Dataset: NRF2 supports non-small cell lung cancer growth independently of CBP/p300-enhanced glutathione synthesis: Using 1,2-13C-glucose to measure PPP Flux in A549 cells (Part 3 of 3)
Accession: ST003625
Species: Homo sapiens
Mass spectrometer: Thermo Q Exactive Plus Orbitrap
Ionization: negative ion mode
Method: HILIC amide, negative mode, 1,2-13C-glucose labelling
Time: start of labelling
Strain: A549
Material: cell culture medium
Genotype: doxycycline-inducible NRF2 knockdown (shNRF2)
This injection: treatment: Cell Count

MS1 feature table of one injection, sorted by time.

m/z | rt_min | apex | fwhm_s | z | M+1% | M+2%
101.933 | 2.17 | 9.3e4 | 4 | - | - | -
107.035 | 2.18 | 1.6e5 | 2 | - | - | -
76.953 | 2.19 | 2.2e5 | 3 | - | - | -
243.046 | 2.19 | 1.6e5 | 11 | - | - | -
136.840 | 2.19 | 1.5e5 | 2 | - | - | -
280.938 | 2.19 | 1.3e5 | 4 | - | - | -
160.935 | 2.19 | 1.2e6 | 2 | - | - | -
138.889 | 2.19 | 7.5e5 | 3 | - | - | -
171.831 | 2.19 | 6.2e5 | 5 | - | - | -
96.921 | 2.19 | 5.3e5 | 7 | - | - | -
116.971 | 2.19 | 2.9e5 | 4 | - | - | -
136.943 | 2.19 | 2.5e5 | 2 | - | - | -
101.060 | 2.19 | 2.1e5 | 55 | - | - | -
173.828 | 2.19 | 1.9e5 | 5 | - | - | -
197.807 | 2.19 | 1.7e5 | 9 | - | - | -
195.810 | 2.19 | 1.3e5 | 9 | - | - | -
238.913 | 2.20 | 5.3e5 | 3 | - | - | -
103.972 | 2.20 | 2.5e5 | 2 | - | - | -
373.102 | 2.20 | 1.4e5 | 4 | - | - | -
169.876 | 2.20 | 1.2e5 | 2 | - | - | -
237.916 | 2.20 | 1.0e5 | 3 | - | - | -
199.804 | 2.20 | 9.9e4 | 1 | - | - | -
157.907 | 2.20 | 5.9e5 | 3 | 1 | 11 | -
136.885 | 2.20 | 2.1e5 | 5 | - | - | -
327.067 | 2.20 | 1.6e5 | 3 | - | - | -
254.938 | 2.20 | 1.4e5 | 9 | - | - | -
173.003 | 2.21 | 9.0e5 | 12 | - | - | -
155.910 | 2.21 | 7.2e5 | 2 | - | - | -
174.963 | 2.21 | 2.8e5 | 2 | - | - | -
116.933 | 2.21 | 2.0e5 | 2 | - | - | -
119.034 | 2.21 | 1.5e6 | 3 | - | - | -
182.929 | 2.21 | 1.3e6 | 2 | 1 | 14 | 44
209.949 | 2.21 | 8.1e5 | 2 | 1 | 13 | 16
310.036 | 2.21 | 4.0e5 | 3 | 1 | 29 | -
175.000 | 2.21 | 3.1e5 | 12 | - | - | -
190.036 | 2.21 | 2.4e5 | 3 | - | - | -
121.943 | 2.21 | 1.4e5 | 6 | - | - | -
181.061 | 2.21 | 1.4e5 | 1 | - | - | -
96.969 | 2.21 | 1.4e5 | 2 | - | - | -
187.046 | 2.21 | 1.3e5 | 2 | - | - | -
340.926 | 2.21 | 1.1e5 | 1 | - | - | -
217.020 | 2.21 | 1.0e5 | 4 | - | - | -
196.903 | 2.22 | 4.5e5 | 3 | - | - | -
316.890 | 2.22 | 3.0e5 | 3 | - | - | -
136.898 | 2.22 | 2.8e5 | 2 | - | - | -
125.899 | 2.22 | 1.5e5 | 3 | - | - | -
129.018 | 2.22 | 1.1e5 | 4 | - | - | -
401.078 | 2.22 | 1.1e5 | 3 | - | - | -
191.049 | 2.22 | 2.1e5 | 2 | - | - | -
237.952 | 2.22 | 2.1e5 | 5 | - | - | -
255.822 | 2.22 | 1.8e5 | 2 | - | - | -
293.176 | 2.22 | 1.7e5 | 4 | - | - | -
192.033 | 2.22 | 1.0e5 | 7 | - | - | -
106.040 | 2.23 | 1.1e6 | 1 | - | - | -
249.100 | 2.23 | 4.8e5 | 5 | - | - | -
216.853 | 2.23 | 3.2e5 | 4 | - | - | -
213.879 | 2.23 | 1.8e5 | 2 | - | - | -
125.899 | 2.23 | 1.1e5 | 6 | - | - | -
257.819 | 2.23 | 1.5e5 | 2 | - | - | -
248.994 | 2.23 | 1.5e5 | 9 | - | - | -
156.998 | 2.23 | 2.4e5 | 13 | - | - | -
154.993 | 2.24 | 2.9e5 | 15 | - | - | -
287.984 | 2.24 | 1.1e5 | 7 | - | - | -
116.968 | 2.24 | 1.1e5 | 3 | - | - | -
248.948 | 2.24 | 9.9e4 | 5 | - | - | -
234.958 | 2.24 | 9.4e4 | 4 | - | - | -
117.928 | 2.24 | 1.8e6 | 2 | 1 | 10 | -
119.016 | 2.24 | 1.1e6 | 8 | - | - | -
209.934 | 2.24 | 2.0e5 | 6 | - | - | -
268.094 | 2.24 | 9.6e4 | 2 | - | - | -
119.946 | 2.25 | 4.1e5 | 4 | - | - | -
294.831 | 2.25 | 1.1e5 | 3 | - | - | -
179.037 | 2.25 | 8.1e5 | 5 | - | - | -
248.846 | 2.25 | 4.8e5 | 3 | - | - | -
156.000 | 2.25 | 3.5e5 | 27 | - | - | -
69.008 | 2.25 | 3.0e5 | 13 | - | - | -
116.886 | 2.25 | 1.3e5 | 2 | - | - | -
116.923 | 2.25 | 1.3e5 | 4 | - | - | -
87.007 | 2.25 | 1.0e5 | 6 | - | - | -
390.848 | 2.26 | 1.4e5 | 8 | - | - | -
106.040 | 2.27 | 1.4e6 | 1 | - | - | -
107.035 | 2.27 | 1.4e5 | 1 | - | - | -
132.056 | 2.27 | 9.5e4 | 1 | - | - | -
249.100 | 2.28 | 4.4e5 | 3 | - | - | -
392.847 | 2.29 | 1.6e5 | 7 | - | - | -
248.990 | 2.29 | 2.0e5 | 7 | - | - | -
243.160 | 2.29 | 1.0e5 | 4 | - | - | -
383.881 | 2.30 | 3.1e5 | 26 | - | - | -
116.886 | 2.30 | 1.2e5 | 3 | - | - | -
248.847 | 2.30 | 4.1e5 | 6 | - | - | -
92.927 | 2.30 | 3.4e5 | 1 | - | - | -
71.013 | 2.31 | 1.4e5 | 8 | - | - | -
135.030 | 2.32 | 1.5e5 | 6 | - | - | -
169.992 | 2.32 | 1.9e5 | 27 | - | - | -
249.100 | 2.33 | 4.0e5 | 6 | - | - | -
248.842 | 2.33 | 1.9e5 | 2 | 1 | 28 | -
116.971 | 2.33 | 1.0e5 | 2 | - | - | -
132.056 | 2.34 | 1.3e5 | 1 | - | - | -
145.050 | 2.34 | 1.1e5 | 2 | - | - | -
116.923 | 2.35 | 1.2e5 | 8 | - | - | -
